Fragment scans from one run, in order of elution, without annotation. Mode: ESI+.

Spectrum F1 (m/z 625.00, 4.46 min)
83.086	5
84.960	6
91.055	6
100.112	7
108.045	5
112.112	42
114.055	5
126.055	27
149.024	7
157.134	7
172.087	6
207.066	13
208.133	21
243.088	5
273.168	19
293.138	8
311.183	40
312.188	6
347.204	15
351.179	7
393.190	6
421.241	78
422.244	15
432.202	58
433.205	14
435.220	32
436.225	8
449.202	6
449.309	15
450.213	100
451.217	25
468.224	43
469.227	10
479.247	11
493.227	7
612.320	9

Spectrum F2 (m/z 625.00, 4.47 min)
84.960	5
86.060	5
91.055	5
100.112	5
108.045	6
112.112	33
114.055	6
126.055	27
149.023	6
207.066	13
208.133	21
273.168	22
279.096	5
293.137	7
311.183	31
312.187	5
347.204	12
351.180	7
393.191	5
416.264	5
421.241	66
422.245	13
432.202	59
433.205	15
435.220	30
436.225	6
449.201	5
449.309	13
450.212	100
451.216	24
468.223	41
469.226	10
479.248	7
493.226	6
612.320	10
613.331	5

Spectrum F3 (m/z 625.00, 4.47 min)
84.960	5
86.061	5
91.055	4
108.045	6
112.112	29
114.056	5
126.055	28
149.024	6
207.066	13
208.133	22
273.168	32
274.171	5
279.094	5
293.137	5
311.183	24
335.111	5
347.204	10
351.179	6
415.101	5
416.264	5
421.241	55
422.244	10
432.202	61
433.205	15
435.220	28
436.227	7
449.202	5
449.309	18
450.212	100
451.215	24
468.223	42
469.226	10
479.246	5
493.226	5
612.320	13
613.336	10

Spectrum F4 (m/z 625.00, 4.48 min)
84.960	5
91.055	5
108.045	6
112.112	29
126.055	28
149.024	7
201.047	5
207.065	12
208.133	23
273.167	45
274.171	7
279.094	5
309.166	5
311.183	21
335.111	6
347.203	9
351.178	6
415.100	6
416.265	8
421.241	48
422.245	9
432.202	61
433.205	16
435.220	27
436.226	7
449.309	24
450.212	100
450.313	6
451.215	23
468.223	44
469.227	11
479.247	4
588.409	5
612.320	20
613.338	29
614.341	7

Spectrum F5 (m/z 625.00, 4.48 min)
84.960	5
108.045	6
112.112	29
126.055	26
133.087	6
149.024	7
207.066	13
208.133	22
273.167	57
274.171	9
279.094	5
309.168	5
311.183	21
335.111	9
347.203	9
351.179	7
415.100	6
416.264	10
421.241	53
422.245	10
432.202	59
433.205	15
435.220	27
436.225	6
449.200	5
449.309	25
450.212	100
450.314	6
451.215	24
468.223	43
469.227	10
479.246	5
588.409	7
612.321	26
613.339	67
614.343	18

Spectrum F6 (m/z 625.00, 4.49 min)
84.960	4
108.045	4
112.112	23
126.055	22
133.087	8
149.024	5
207.066	9
208.133	17
273.168	51
274.171	7
296.148	4
311.184	19
335.111	9
347.205	7
351.179	5
416.264	6
421.241	52
422.243	10
432.202	44
433.205	12
435.220	26
436.224	5
449.201	5
449.309	15
450.212	73
451.215	18
468.223	32
469.227	8
479.248	5
588.410	7
612.320	17
613.340	100
614.343	27
615.345	6

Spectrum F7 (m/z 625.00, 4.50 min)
112.112	14
126.055	13
133.087	6
207.066	6
208.133	11
273.168	36
274.171	5
311.183	12
335.111	6
347.204	4
421.241	46
422.245	9
432.202	27
433.205	7
435.220	21
449.309	6
450.213	44
451.215	11
468.223	19
469.227	4
479.249	4
588.410	5
612.319	7
613.340	100
614.345	27
615.346	6

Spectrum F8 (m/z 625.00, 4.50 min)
112.112	9
126.055	8
133.086	5
208.133	8
273.168	29
274.171	4
311.184	9
421.241	37
422.245	7
432.202	17
433.205	5
435.221	17
450.212	29
451.216	7
468.223	12
588.410	6
591.359	4
613.341	100
614.344	27
615.347	6

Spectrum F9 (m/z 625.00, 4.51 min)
112.112	7
126.055	6
133.087	5
208.133	6
273.168	26
311.184	6
421.241	29
422.245	5
432.202	13
435.220	14
450.212	21
451.216	5
468.223	9
588.409	6
591.360	4
613.340	100
614.344	27
615.345	6

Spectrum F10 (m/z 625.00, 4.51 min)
112.113	7
126.055	5
133.086	5
208.133	5
273.168	25
311.183	6
421.241	24
422.244	4
432.202	11
435.220	11
450.212	18
451.215	4
468.223	8
588.410	6
591.359	4
613.340	100
614.344	27
615.346	6

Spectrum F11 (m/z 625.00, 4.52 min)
112.112	6
126.055	5
133.086	5
208.133	5
273.167	24
311.183	6
421.240	22
432.201	10
435.220	8
450.212	16
451.215	4
468.223	7
588.408	5
591.358	4
613.340	100
614.343	27
615.346	6

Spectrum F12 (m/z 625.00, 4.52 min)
112.112	6
126.055	4
133.087	5
208.133	4
273.168	23
311.183	6
421.241	18
432.202	8
435.221	6
450.213	13
468.223	6
591.359	4
613.341	100
614.344	27
615.347	6

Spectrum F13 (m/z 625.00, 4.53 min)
112.112	5
133.087	5
273.168	19
311.183	4
421.241	10
432.202	6
450.213	9
591.359	4
613.341	100
614.345	29
615.346	7

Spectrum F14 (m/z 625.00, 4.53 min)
133.086	6
273.168	15
421.241	5
450.213	6
591.359	6
613.341	100
614.345	23
615.350	5

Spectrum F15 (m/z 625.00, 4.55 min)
112.112	5
133.087	5
273.167	10
311.183	5
449.309	5
591.359	4
613.341	100
614.344	27
615.346	6

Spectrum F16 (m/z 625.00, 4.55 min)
112.112	9
133.086	6
205.090	8
273.168	15
311.183	9
449.310	12
450.212	4
523.274	4
591.359	4
613.341	100
614.344	26
615.345	6

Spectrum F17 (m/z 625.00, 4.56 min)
84.960	6
91.055	4
100.113	4
112.113	22
114.092	9
133.086	8
149.024	8
163.033	6
190.075	6
201.048	7
205.090	24
207.068	6
208.134	5
273.168	30
274.172	5
279.095	5
311.184	20
315.087	6
337.210	12
351.179	8
399.200	6
432.203	4
436.280	4
449.310	30
450.213	6
450.312	7
479.247	8
523.273	14
537.252	5
539.303	5
591.358	4
597.309	5
613.341	100
614.344	26
615.346	5

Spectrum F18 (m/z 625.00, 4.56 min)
84.960	19
91.055	14
100.112	11
112.112	63
114.092	32
133.085	13
149.024	25
163.033	18
190.075	14
201.047	18
205.088	61
207.067	16
273.168	86
274.171	12
279.094	16
293.138	12
296.149	15
311.183	56
315.087	16
337.210	54
347.196	12
350.241	12
351.179	25
399.199	19
404.263	12
415.101	14
436.278	15
449.310	92
450.313	19
465.269	13
479.247	23
523.272	49
537.255	17
597.308	16
613.341	100
614.344	24

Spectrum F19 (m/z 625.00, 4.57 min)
84.960	13
91.055	11
100.113	10
112.112	50
114.092	25
149.024	23
163.033	11
190.123	11
201.047	14
205.084	30
205.097	10
207.067	14
208.133	10
273.168	74
274.170	10
279.095	14
296.148	16
311.183	48
315.087	15
337.210	41
347.194	14
350.241	10
351.179	18
399.199	13
404.263	10
415.101	12
436.277	13
449.310	100
450.312	22
465.266	14
479.247	20
523.272	44
524.276	9
537.252	14
597.309	12
613.340	24

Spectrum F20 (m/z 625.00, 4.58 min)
84.960	10
91.054	7
100.112	7
112.112	34
114.092	15
149.023	16
190.123	10
201.047	9
205.081	11
207.067	10
208.133	8
273.168	54
274.171	7
279.094	7
293.137	7
296.147	12
311.183	29
315.086	10
337.209	23
347.195	11
350.241	8
351.178	11
399.200	8
404.263	7
415.101	8
436.277	8
449.309	100
450.313	24
465.268	18
479.246	17
523.273	31
524.277	6
537.253	10
597.310	7
613.340	7
621.384	6

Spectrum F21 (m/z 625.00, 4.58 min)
84.960	7
91.054	6
100.112	6
112.112	29
114.091	10
149.024	14
163.120	5
190.123	8
201.048	9
205.083	5
207.066	8
208.133	7
273.167	46
274.172	7
279.094	7
290.212	5
293.136	6
296.147	11
311.183	23
315.086	11
337.210	12
347.195	9
350.241	7
351.179	10
415.101	7
436.277	6
449.309	100
450.312	24
465.267	22
479.246	17
493.229	6
495.276	7
509.293	6
523.272	24
537.251	7
621.382	8

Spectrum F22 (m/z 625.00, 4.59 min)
84.960	9
91.055	7
100.112	7
112.112	33
114.092	8
149.024	12
163.121	7
190.123	7
201.047	8
207.067	7
208.133	6
263.212	6
273.168	41
279.095	9
293.136	7
296.147	16
311.183	24
315.087	19
337.210	7
347.194	6
350.240	8
351.179	11
415.102	7
449.310	100
450.313	22
465.268	33
466.273	7
479.247	21
493.226	6
493.260	6
495.278	13
509.292	9
523.273	29
524.276	6
537.252	9
621.383	11

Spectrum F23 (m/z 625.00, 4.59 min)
83.086	8
84.960	13
91.055	10
100.112	12
112.113	46
114.092	9
123.091	10
133.087	8
149.023	15
163.123	13
190.124	8
201.048	11
207.067	9
263.212	10
273.168	37
279.094	9
296.148	26
311.184	34
315.087	35
350.242	13
351.179	18
391.229	9
415.101	12
449.310	100
450.313	23
465.267	55
466.271	12
479.247	36
485.201	9
493.265	8
495.277	28
509.293	14
523.273	38
524.276	9
537.253	14
621.384	16

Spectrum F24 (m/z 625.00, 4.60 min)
84.960	20
91.055	17
100.113	23
112.112	77
114.092	15
123.088	20
133.087	17
149.024	23
163.122	22
201.048	20
214.088	14
263.174	13
263.212	19
273.168	38
279.094	18
296.147	42
307.157	15
311.184	44
315.087	62
350.241	18
351.179	36
391.230	16
399.199	14
415.100	28
449.310	86
450.313	17
465.268	100
466.273	21
479.247	69
485.201	22
493.264	16
495.278	60
509.291	25
523.273	56
537.253	21
621.383	24

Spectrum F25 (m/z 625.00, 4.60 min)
84.960	18
91.055	13
100.113	15
112.112	66
123.090	15
135.082	12
149.023	24
163.121	18
201.049	15
207.066	12
214.087	15
263.173	12
263.212	16
273.168	17
279.095	17
296.148	28
307.155	13
311.184	33
315.086	34
350.241	15
351.179	28
391.229	16
399.199	16
415.101	36
449.309	32
465.267	100
466.271	22
479.247	62
480.250	12
485.200	21
495.277	53
509.293	31
523.272	40
537.253	19
588.410	13
621.384	18

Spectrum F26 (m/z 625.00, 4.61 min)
84.960	12
91.055	10
112.112	50
123.091	13
135.081	10
149.024	23
163.122	10
200.071	13
201.048	12
214.087	11
273.169	10
279.094	12
296.148	15
307.154	9
311.184	25
315.087	13
350.240	12
351.179	20
376.213	11
391.230	10
399.200	10
415.101	34
449.309	10
465.267	100
466.271	22
479.247	47
480.251	10
485.201	12
493.263	12
495.278	43
496.282	10
509.293	31
523.273	24
537.253	14
588.410	9
621.384	13

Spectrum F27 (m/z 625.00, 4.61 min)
83.086	6
84.960	9
91.055	8
100.113	7
112.112	42
114.092	7
123.091	9
133.087	9
135.082	10
149.023	22
200.071	17
201.048	8
207.066	7
209.120	8
214.088	9
279.094	8
296.148	11
305.101	10
311.184	21
350.242	10
351.179	16
376.213	11
391.230	10
415.100	25
465.267	100
466.271	22
479.247	41
480.251	9
493.263	7
495.278	45
496.283	10
509.292	24
523.273	18
537.252	10
588.410	7
621.383	13

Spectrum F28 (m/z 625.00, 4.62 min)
84.960	9
91.054	7
112.112	41
123.091	13
133.086	10
135.081	9
149.024	25
200.071	24
201.048	9
209.120	7
214.087	7
261.131	7
279.094	7
296.149	9
305.100	15
311.183	21
350.242	10
351.179	14
365.194	7
376.212	9
391.231	12
415.100	13
436.279	7
448.278	9
465.267	100
466.271	21
479.247	49
480.250	9
493.227	7
495.278	57
496.281	12
509.292	17
523.274	19
537.253	10
559.142	8
621.384	17

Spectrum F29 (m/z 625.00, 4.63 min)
84.960	10
91.055	11
112.112	51
123.090	21
133.087	15
135.081	8
149.024	35
200.071	37
201.048	9
207.066	8
261.131	10
279.095	8
285.131	8
296.148	12
305.101	25
311.184	23
350.241	10
351.179	18
365.193	11
391.231	18
415.100	9
436.278	9
448.279	14
465.267	100
466.272	22
479.246	71
480.252	14
493.229	11
495.278	70
496.280	13
509.291	11
523.272	26
537.252	13
559.144	9
588.411	9
621.384	27

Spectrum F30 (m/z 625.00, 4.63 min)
84.960	11
91.055	11
112.112	60
123.091	28
133.086	19
149.024	42
156.081	10
200.071	50
201.049	13
207.067	10
251.213	10
261.130	12
279.095	12
285.130	10
296.148	13
305.100	34
311.183	19
351.178	21
365.194	15
391.230	20
414.248	10
448.279	20
454.327	12
465.268	100
466.272	20
479.247	89
480.250	18
481.254	10
493.226	12
493.262	9
495.277	60
496.282	11
523.273	29
537.253	14
595.201	12
621.383	31

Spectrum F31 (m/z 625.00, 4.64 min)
84.960	9
89.060	9
91.054	10
112.112	64
123.091	22
133.086	20
142.124	11
149.024	39
156.082	11
200.071	51
201.048	9
207.067	9
251.211	11
253.228	11
279.094	9
285.132	10
305.101	36
311.182	12
345.189	11
351.179	19
365.193	15
391.230	18
414.250	9
448.278	17
454.328	17
465.267	100
466.272	22
479.247	79
480.251	16
481.255	10
493.227	12
495.277	27
523.272	23
537.252	13
595.201	12
621.383	27

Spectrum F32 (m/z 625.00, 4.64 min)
84.960	8
89.060	8
91.055	7
112.112	54
121.029	7
123.090	12
133.086	21
142.123	9
149.024	34
156.080	7
177.113	8
200.071	41
201.049	8
253.228	10
279.094	7
305.100	28
311.183	9
345.189	9
351.177	14
365.193	11
391.230	16
414.249	7
448.279	10
454.327	18
465.267	100
466.271	21
479.247	53
480.250	10
481.256	10
493.229	10
495.276	9
523.271	13
525.286	7
537.252	9
595.201	7
621.384	18

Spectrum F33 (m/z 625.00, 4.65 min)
84.960	6
89.060	7
91.055	6
100.112	6
112.112	43
123.088	6
133.086	17
142.123	7
149.024	29
156.101	6
177.112	7
200.071	30
207.067	6
253.228	6
269.082	6
279.095	6
305.100	25
311.183	7
340.178	6
345.189	10
351.179	12
365.194	8
391.230	14
414.249	5
448.278	6
454.329	18
465.267	100
466.271	21
479.247	38
480.250	7
481.255	10
493.227	7
523.273	8
525.288	7
537.253	7
621.383	15

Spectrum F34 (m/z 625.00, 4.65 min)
84.960	7
89.060	9
91.055	6
100.112	6
112.112	45
121.029	6
133.087	21
142.124	6
149.024	36
156.101	6
177.113	8
200.071	26
201.048	6
207.067	7
269.082	7
279.095	6
305.100	34
311.183	8
340.177	6
345.188	12
351.178	11
365.194	8
391.230	14
454.328	22
465.267	100
466.271	22
479.247	35
480.252	7
481.257	10
493.227	7
523.273	7
525.289	8
537.253	6
556.219	7
621.383	18
622.387	5

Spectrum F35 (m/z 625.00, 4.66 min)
84.960	8
89.060	10
91.055	7
100.112	8
112.112	47
121.028	7
133.086	22
149.023	51
177.112	10
200.071	29
201.047	7
207.066	9
255.244	8
269.081	9
279.093	8
305.100	47
306.103	7
311.182	8
340.178	8
345.188	13
351.178	13
365.193	8
391.230	17
454.327	24
465.266	100
466.271	22
479.246	37
480.251	7
481.257	12
523.273	9
525.288	11
537.251	6
556.218	9
562.393	6
621.382	21
622.386	6

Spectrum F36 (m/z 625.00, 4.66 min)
84.960	8
89.060	12
91.054	7
100.113	9
112.112	45
121.030	7
133.086	26
149.024	64
177.112	11
200.071	38
201.047	7
207.065	9
255.244	10
269.082	11
279.095	8
300.197	9
305.100	63
306.104	9
340.178	10
345.189	9
351.179	12
365.194	8
391.230	17
454.328	29
455.331	7
465.267	100
466.271	22
479.247	41
480.250	8
481.256	13
493.228	7
523.273	10
525.289	12
556.218	12
562.395	8
621.383	22

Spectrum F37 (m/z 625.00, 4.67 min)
84.960	7
89.060	14
91.054	6
100.112	8
112.112	39
121.029	6
133.087	32
149.024	58
156.138	7
177.111	15
200.071	34
207.066	9
255.244	13
269.082	12
300.196	10
305.100	54
306.104	7
317.194	7
340.178	10
351.179	10
365.194	9
389.280	7
391.230	17
454.327	25
465.267	100
466.271	23
479.247	36
480.251	7
481.258	13
493.228	6
523.272	11
525.288	14
556.218	15
562.394	7
569.313	9
621.383	16

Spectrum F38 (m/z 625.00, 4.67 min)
84.960	5
89.060	15
91.055	6
100.112	8
112.112	33
133.086	32
149.023	40
156.139	6
177.111	17
200.071	25
207.066	6
255.244	12
269.081	10
279.096	6
300.197	8
305.101	34
317.194	7
337.169	6
340.178	12
351.178	7
365.193	7
389.280	6
391.230	12
437.236	6
454.327	19
465.267	100
466.272	22
479.247	34
480.250	7
481.258	15
523.272	10
525.288	16
556.219	14
562.394	6
569.314	8
621.383	11

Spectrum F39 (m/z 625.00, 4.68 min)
89.060	14
91.054	5
100.112	7
112.112	28
133.086	30
149.023	29
156.139	6
177.110	17
200.071	15
207.066	6
255.244	10
269.082	10
300.196	7
305.100	22
317.194	6
337.168	5
340.179	11
351.179	6
365.193	8
389.280	6
391.230	11
454.327	19
455.331	5
465.267	100
466.271	21
479.247	37
480.250	7
481.258	14
493.228	5
501.229	5
523.272	8
525.288	15
556.218	12
562.394	7
569.314	8
621.384	8

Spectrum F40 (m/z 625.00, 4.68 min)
89.060	10
100.112	6
112.112	26
133.087	22
149.024	24
177.108	18
200.071	9
207.066	6
224.144	5
241.191	7
255.244	9
269.082	8
300.197	5
305.100	18
317.194	8
327.087	5
340.179	8
351.179	6
365.194	9
391.230	10
454.328	32
455.332	7
465.268	100
466.271	21
479.247	43
480.251	9
481.258	11
493.229	6
501.230	6
523.273	8
525.288	11
556.219	10
562.393	9
569.315	6
583.332	6
621.384	7

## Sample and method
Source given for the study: cover crops
Study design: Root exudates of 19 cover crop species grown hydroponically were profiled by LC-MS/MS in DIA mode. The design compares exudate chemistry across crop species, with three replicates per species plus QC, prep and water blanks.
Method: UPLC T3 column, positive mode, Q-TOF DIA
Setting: hydroponic
Material: root exudate
Study: CoverCrop RootExudates LCMS/MS DIA
